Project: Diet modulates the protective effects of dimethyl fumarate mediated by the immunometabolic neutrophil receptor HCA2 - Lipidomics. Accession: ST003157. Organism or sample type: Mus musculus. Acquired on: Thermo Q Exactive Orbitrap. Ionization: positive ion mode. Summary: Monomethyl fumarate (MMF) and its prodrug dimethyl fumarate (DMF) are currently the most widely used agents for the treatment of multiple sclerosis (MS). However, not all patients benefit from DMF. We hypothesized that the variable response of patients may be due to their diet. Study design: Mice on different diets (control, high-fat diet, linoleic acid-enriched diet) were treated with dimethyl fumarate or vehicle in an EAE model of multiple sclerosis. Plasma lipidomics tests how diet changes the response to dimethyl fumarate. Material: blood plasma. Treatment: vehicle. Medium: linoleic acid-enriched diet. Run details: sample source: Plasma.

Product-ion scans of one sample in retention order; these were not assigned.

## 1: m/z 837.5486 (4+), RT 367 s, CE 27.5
|| mz || I ||
|| 309.279 || 100 ||
|| 310.284 || 23 ||
|| 1853.592 || 16 ||
|| 283.264 || 15 ||
|| 1751.790 || 13 ||
|| 607.320 || 11 ||
|| 332.463 || 11 ||
|| 399.536 || 11 ||
|| 286.401 || 10 ||
|| 263.714 || 10 ||

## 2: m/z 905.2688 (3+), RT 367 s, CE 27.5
|| mz || I ||
|| 309.279 || 100 ||
|| 283.264 || 57 ||
|| 310.284 || 20 ||
|| 1179.133 || 15 ||
|| 674.411 || 15 ||
|| 547.887 || 15 ||
|| 311.291 || 13 ||
|| 243.931 || 11 ||
|| 308.594 || 11 ||
|| 222.684 || 10 ||

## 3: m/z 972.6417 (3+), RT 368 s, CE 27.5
|| mz || I ||
|| 309.280 || 100 ||
|| 310.283 || 17 ||

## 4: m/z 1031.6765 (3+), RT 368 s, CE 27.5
|| mz || I ||
|| 309.280 || 100 ||
|| 310.283 || 14 ||

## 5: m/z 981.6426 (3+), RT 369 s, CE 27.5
|| mz || I ||
|| 309.280 || 100 ||
|| 310.284 || 22 ||
|| 311.295 || 17 ||
|| 2616.432 || 14 ||
|| 1156.272 || 12 ||
|| 1368.830 || 12 ||
|| 1097.543 || 11 ||
|| 760.912 || 11 ||
|| 940.231 || 11 ||
|| 283.264 || 10 ||

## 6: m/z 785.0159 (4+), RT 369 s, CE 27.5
|| mz || I ||
|| 309.280 || 100 ||
|| 310.284 || 11 ||
|| 507.823 || 8 ||
|| 309.315 || 5 ||
|| 2068.335 || 5 ||
|| 902.481 || 4 ||

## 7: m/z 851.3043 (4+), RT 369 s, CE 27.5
|| mz || I ||
|| 309.280 || 100 ||
|| 310.283 || 27 ||
|| 1958.364 || 14 ||
|| 1420.016 || 13 ||
|| 1088.197 || 13 ||
|| 1402.629 || 12 ||
|| 538.836 || 12 ||
|| 267.957 || 9 ||

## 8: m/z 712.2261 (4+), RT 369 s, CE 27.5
|| mz || I ||
|| 309.279 || 100 ||
|| 708.904 || 38 ||
|| 310.282 || 33 ||
|| 857.341 || 31 ||
|| 548.981 || 28 ||
|| 430.376 || 26 ||
|| 313.170 || 24 ||
|| 202.801 || 22 ||

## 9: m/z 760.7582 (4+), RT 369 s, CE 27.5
|| mz || I ||
|| 309.278 || 100 ||
|| 283.264 || 47 ||
|| 1932.238 || 33 ||
|| 716.838 || 31 ||
|| 2650.460 || 30 ||
|| 310.283 || 26 ||
|| 283.968 || 20 ||
|| 248.707 || 20 ||

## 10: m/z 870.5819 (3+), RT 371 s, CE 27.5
|| mz || I ||
|| 309.279 || 100 ||
|| 310.283 || 23 ||
|| 1595.897 || 7 ||
|| 1047.844 || 6 ||
|| 822.660 || 6 ||
|| 1395.233 || 6 ||
|| 543.214 || 5 ||
|| 517.519 || 5 ||
|| 568.699 || 5 ||
|| 919.272 || 5 ||

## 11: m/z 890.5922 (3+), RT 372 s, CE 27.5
|| mz || I ||
|| 309.279 || 100 ||
|| 283.264 || 56 ||
|| 310.283 || 22 ||
|| 1535.104 || 17 ||
|| 618.095 || 14 ||
|| 298.420 || 13 ||
|| 234.451 || 13 ||
|| 419.232 || 13 ||
|| 420.830 || 12 ||
|| 406.836 || 11 ||

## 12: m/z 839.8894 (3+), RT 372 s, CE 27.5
|| mz || I ||
|| 309.279 || 100 ||
|| 310.283 || 18 ||
|| 177.113 || 15 ||
|| 366.805 || 15 ||
|| 546.379 || 13 ||
|| 294.447 || 13 ||
|| 467.217 || 12 ||
|| 283.178 || 11 ||
|| 178.032 || 10 ||
|| 246.471 || 9 ||

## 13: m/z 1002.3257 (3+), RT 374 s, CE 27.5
|| mz || I ||
|| 309.280 || 100 ||
|| 310.283 || 15 ||

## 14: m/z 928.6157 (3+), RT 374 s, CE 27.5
|| mz || I ||
|| 309.280 || 100 ||
|| 310.283 || 16 ||

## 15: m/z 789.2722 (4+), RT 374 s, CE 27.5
|| mz || I ||
|| 309.279 || 100 ||
|| 310.281 || 15 ||
|| 283.175 || 5 ||
|| 509.300 || 4 ||

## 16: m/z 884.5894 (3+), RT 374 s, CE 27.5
|| mz || I ||
|| 309.279 || 100 ||
|| 310.283 || 21 ||
|| 507.611 || 6 ||
|| 283.178 || 5 ||
|| 371.233 || 5 ||
|| 307.265 || 5 ||
|| 309.315 || 5 ||
|| 2555.830 || 4 ||
|| 1594.099 || 4 ||

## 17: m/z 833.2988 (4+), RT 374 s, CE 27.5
|| mz || I ||
|| 309.280 || 100 ||
|| 310.283 || 13 ||
|| 2043.295 || 11 ||
|| 732.110 || 8 ||
|| 2187.103 || 8 ||
|| 674.638 || 8 ||
|| 283.174 || 7 ||
|| 516.150 || 7 ||
|| 572.573 || 7 ||
|| 327.202 || 7 ||

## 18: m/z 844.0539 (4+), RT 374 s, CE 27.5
|| mz || I ||
|| 309.280 || 100 ||
|| 661.484 || 37 ||
|| 310.284 || 19 ||
|| 785.478 || 17 ||
|| 1351.065 || 10 ||
|| 662.233 || 10 ||
|| 633.386 || 8 ||
|| 605.437 || 8 ||
|| 308.501 || 8 ||
|| 284.361 || 7 ||

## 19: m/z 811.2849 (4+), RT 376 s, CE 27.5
|| mz || I ||
|| 309.279 || 100 ||
|| 310.283 || 16 ||
|| 2770.323 || 6 ||
|| 1654.257 || 6 ||
|| 1703.772 || 5 ||
|| 265.255 || 5 ||
|| 283.176 || 4 ||
|| 852.694 || 4 ||

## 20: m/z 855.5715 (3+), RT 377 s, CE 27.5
|| mz || I ||
|| 309.280 || 100 ||
|| 310.283 || 14 ||
|| 177.112 || 12 ||
|| 307.265 || 6 ||
|| 311.293 || 5 ||
|| 1169.133 || 5 ||
|| 184.073 || 5 ||
|| 243.125 || 5 ||
|| 937.335 || 5 ||
|| 265.254 || 5 ||

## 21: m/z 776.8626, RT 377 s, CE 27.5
|| mz || I ||
|| 184.074 || 100 ||
|| 89.060 || 18 ||
|| 309.279 || 15 ||
|| 133.086 || 8 ||
|| 91.950 || 4 ||
|| 87.044 || 4 ||

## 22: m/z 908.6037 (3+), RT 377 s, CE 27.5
|| mz || I ||
|| 309.280 || 100 ||
|| 310.284 || 16 ||
|| 1699.495 || 8 ||
|| 985.173 || 7 ||
|| 486.573 || 7 ||
|| 861.404 || 7 ||
|| 360.950 || 6 ||
|| 371.240 || 6 ||
|| 373.494 || 5 ||
|| 349.728 || 5 ||

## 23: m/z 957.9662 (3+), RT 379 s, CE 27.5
|| mz || I ||
|| 309.280 || 100 ||
|| 310.283 || 17 ||

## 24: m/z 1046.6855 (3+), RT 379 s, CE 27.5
|| mz || I ||
|| 309.280 || 100 ||
|| 310.283 || 19 ||
|| 2203.302 || 4 ||

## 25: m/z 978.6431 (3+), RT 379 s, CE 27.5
|| mz || I ||
|| 309.280 || 100 ||
|| 283.263 || 41 ||
|| 310.282 || 20 ||
|| 2673.477 || 13 ||
|| 2177.544 || 12 ||
|| 1820.821 || 11 ||
|| 1850.655 || 11 ||
|| 1408.530 || 10 ||
|| 1302.957 || 10 ||
|| 282.230 || 9 ||

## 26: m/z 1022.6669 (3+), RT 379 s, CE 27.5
|| mz || I ||
|| 309.280 || 100 ||
|| 2756.713 || 25 ||
|| 1330.900 || 22 ||
|| 2970.155 || 21 ||
|| 398.060 || 15 ||
|| 275.103 || 14 ||
|| 290.143 || 13 ||

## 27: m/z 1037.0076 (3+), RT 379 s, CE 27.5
|| mz || I ||
|| 309.279 || 100 ||
|| 859.042 || 15 ||
|| 310.283 || 14 ||
|| 487.568 || 12 ||
|| 275.122 || 12 ||
|| 214.402 || 11 ||
|| 254.340 || 10 ||

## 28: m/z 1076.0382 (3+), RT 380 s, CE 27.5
|| mz || I ||
|| 309.280 || 100 ||
|| 2213.034 || 21 ||
|| 1150.481 || 19 ||
|| 1100.529 || 18 ||
|| 612.309 || 18 ||
|| 310.282 || 17 ||
|| 549.888 || 17 ||
|| 484.584 || 15 ||
|| 325.870 || 15 ||
|| 365.565 || 14 ||

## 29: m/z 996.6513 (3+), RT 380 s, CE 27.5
|| mz || I ||
|| 309.280 || 100 ||
|| 1640.229 || 18 ||
|| 576.622 || 14 ||
|| 491.487 || 14 ||
|| 603.446 || 13 ||
|| 230.078 || 12 ||
|| 302.919 || 11 ||

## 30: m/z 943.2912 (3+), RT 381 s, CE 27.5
|| mz || I ||
|| 309.280 || 100 ||
|| 310.283 || 14 ||
